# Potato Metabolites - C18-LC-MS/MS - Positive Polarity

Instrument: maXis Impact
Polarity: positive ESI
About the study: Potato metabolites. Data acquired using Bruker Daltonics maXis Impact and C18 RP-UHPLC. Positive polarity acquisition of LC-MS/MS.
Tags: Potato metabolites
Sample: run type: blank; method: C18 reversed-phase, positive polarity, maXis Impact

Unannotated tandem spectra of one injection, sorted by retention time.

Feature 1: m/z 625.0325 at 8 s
strong (>30%): 622.029 623.031
medium (5-30%): 475.992 477.987 540.004 558.015
weak (<5%): 541.008

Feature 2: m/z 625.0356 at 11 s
strong (>30%): 622.028 623.032
medium (5-30%): 477.986 540.006 558.015

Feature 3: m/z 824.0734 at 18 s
strong (>30%): 203.052 644.011
medium (5-30%): 197.111 204.057 364.879 365.095 461.811 497.856 518.929 520.965 548.252 594.473 644.080 645.013 645.111 742.637
weak (<5%): 362.925 392.997 438.813 444.408 450.848 493.799 528.955 644.137 648.368 648.454 659.855

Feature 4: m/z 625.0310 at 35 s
strong (>30%): 622.028 623.031
medium (5-30%): 477.990 540.005 558.016
weak (<5%): 475.992 541.007

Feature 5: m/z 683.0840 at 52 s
strong (>30%): 622.026
medium (5-30%): 540.000 623.028 624.030
weak (<5%): 310.380 416.983 455.987

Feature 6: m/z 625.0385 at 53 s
strong (>30%): 622.029 623.031
medium (5-30%): 477.987 540.005 558.015
weak (<5%): 393.970 475.992 541.007

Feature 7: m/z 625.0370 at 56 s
strong (>30%): 622.028 623.030
medium (5-30%): 393.970 477.989 540.005 558.015
weak (<5%): 475.992 541.007

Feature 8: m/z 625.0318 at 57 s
strong (>30%): 622.029 623.030
medium (5-30%): 393.967 477.988 540.006 558.018
weak (<5%): 455.987 541.010

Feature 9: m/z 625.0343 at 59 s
strong (>30%): 622.028 623.031
medium (5-30%): 477.990 540.007 558.014
weak (<5%): 393.969

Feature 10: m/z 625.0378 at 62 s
strong (>30%): 622.029 623.031
medium (5-30%): 477.989 540.006 558.016
weak (<5%): 393.970 541.008

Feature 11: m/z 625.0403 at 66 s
strong (>30%): 622.029 623.031
medium (5-30%): 477.987 540.004 558.016
weak (<5%): 393.970 541.009

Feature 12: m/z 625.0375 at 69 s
strong (>30%): 622.029 623.031
medium (5-30%): 477.986 540.005 558.015
weak (<5%): 393.970 455.986 475.994

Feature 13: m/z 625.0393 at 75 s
strong (>30%): 622.028 623.030
medium (5-30%): 393.969 477.988 540.005 558.015
weak (<5%): 331.953 475.993 541.008

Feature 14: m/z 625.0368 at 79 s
strong (>30%): 622.028 623.031
medium (5-30%): 393.971 477.989 540.007 558.016
weak (<5%): 475.992 541.009

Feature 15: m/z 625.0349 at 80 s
strong (>30%): 622.029 623.032
medium (5-30%): 477.990 540.006 558.013
weak (<5%): 393.971 455.986 475.992 541.009

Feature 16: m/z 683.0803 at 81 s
strong (>30%): 622.029
medium (5-30%): 540.003 623.028 624.037

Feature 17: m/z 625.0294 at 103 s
strong (>30%): 622.028 623.031
medium (5-30%): 393.970 477.988 540.005 558.016
weak (<5%): 475.993

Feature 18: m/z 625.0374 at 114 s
strong (>30%): 622.029 623.032
medium (5-30%): 477.989 540.005 558.016
weak (<5%): 393.971

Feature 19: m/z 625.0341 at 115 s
strong (>30%): 622.029 623.031
medium (5-30%): 477.989 540.005 541.007 558.017

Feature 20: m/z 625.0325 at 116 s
strong (>30%): 622.028 623.031
medium (5-30%): 393.970 477.990 540.005 558.015

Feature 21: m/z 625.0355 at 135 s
strong (>30%): 622.029 623.030
medium (5-30%): 477.988 540.005 558.016
weak (<5%): 455.985 541.008

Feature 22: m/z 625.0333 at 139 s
strong (>30%): 622.029 623.031
medium (5-30%): 477.990 540.006 558.017
weak (<5%): 393.968 475.993 541.010

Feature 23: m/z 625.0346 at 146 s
strong (>30%): 622.029 623.031
medium (5-30%): 393.972 477.988 540.005 558.018
weak (<5%): 475.994 541.010

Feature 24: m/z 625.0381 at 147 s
strong (>30%): 622.029 623.031
medium (5-30%): 477.988 540.005 558.016
weak (<5%): 393.969 541.010

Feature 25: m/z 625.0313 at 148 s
strong (>30%): 622.029 623.030
medium (5-30%): 477.990 540.005 558.015
weak (<5%): 393.970 455.987 475.992 541.004

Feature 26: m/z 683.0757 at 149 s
strong (>30%): 622.029
medium (5-30%): 540.011 623.029 624.029

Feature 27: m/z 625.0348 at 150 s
strong (>30%): 622.028 623.031
medium (5-30%): 393.970 477.988 540.006 558.017
weak (<5%): 455.987 475.993 541.009

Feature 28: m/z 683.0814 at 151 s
strong (>30%): 622.028
medium (5-30%): 540.002 623.026 624.024

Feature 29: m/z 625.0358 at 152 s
strong (>30%): 622.028 623.031
medium (5-30%): 393.970 475.991 477.990 540.004 541.008 558.015
weak (<5%): 455.987

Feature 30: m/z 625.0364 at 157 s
strong (>30%): 622.029 623.031
medium (5-30%): 393.971 475.992 477.989 540.005 558.017
weak (<5%): 541.007

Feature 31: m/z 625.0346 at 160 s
strong (>30%): 622.028 623.031
medium (5-30%): 393.972 540.006
weak (<5%): 477.990 541.010 558.017

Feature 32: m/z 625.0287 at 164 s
strong (>30%): 622.028 623.031
medium (5-30%): 475.993 477.988 540.005 558.019
weak (<5%): 541.009

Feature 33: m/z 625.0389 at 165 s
strong (>30%): 622.029 623.031
medium (5-30%): 477.989 540.006 541.008 558.013
weak (<5%): 393.970 475.991

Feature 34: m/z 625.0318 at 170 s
strong (>30%): 622.029 623.032
medium (5-30%): 455.986 477.988 540.006 558.014
weak (<5%): 393.971 475.994

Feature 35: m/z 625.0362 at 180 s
strong (>30%): 622.029 623.031
medium (5-30%): 477.988 540.005 558.015
weak (<5%): 393.969 475.990 541.007

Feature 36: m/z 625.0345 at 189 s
strong (>30%): 622.028 623.031
medium (5-30%): 477.988 540.006 558.017
weak (<5%): 455.990 475.992 541.007

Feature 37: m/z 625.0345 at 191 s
strong (>30%): 622.029 623.032
medium (5-30%): 477.988 540.005 558.015
weak (<5%): 393.969

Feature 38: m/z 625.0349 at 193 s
strong (>30%): 622.028 623.032
medium (5-30%): 475.991 477.988 540.005 558.015
weak (<5%): 393.969 541.007

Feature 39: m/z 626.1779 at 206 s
strong (>30%): 623.031 624.036
medium (5-30%): 186.965 394.973 416.955 456.991 475.998 476.998 477.999 478.986 540.002 541.006 542.021 559.020 622.029
weak (<5%): 170.970 288.946 289.934 331.953 352.964 373.961 393.970 542.013 558.018 560.028

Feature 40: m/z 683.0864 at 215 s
strong (>30%): 622.027
medium (5-30%): 477.981 540.006 623.029
weak (<5%): 415.971 433.444 558.024 558.068 602.048 622.177
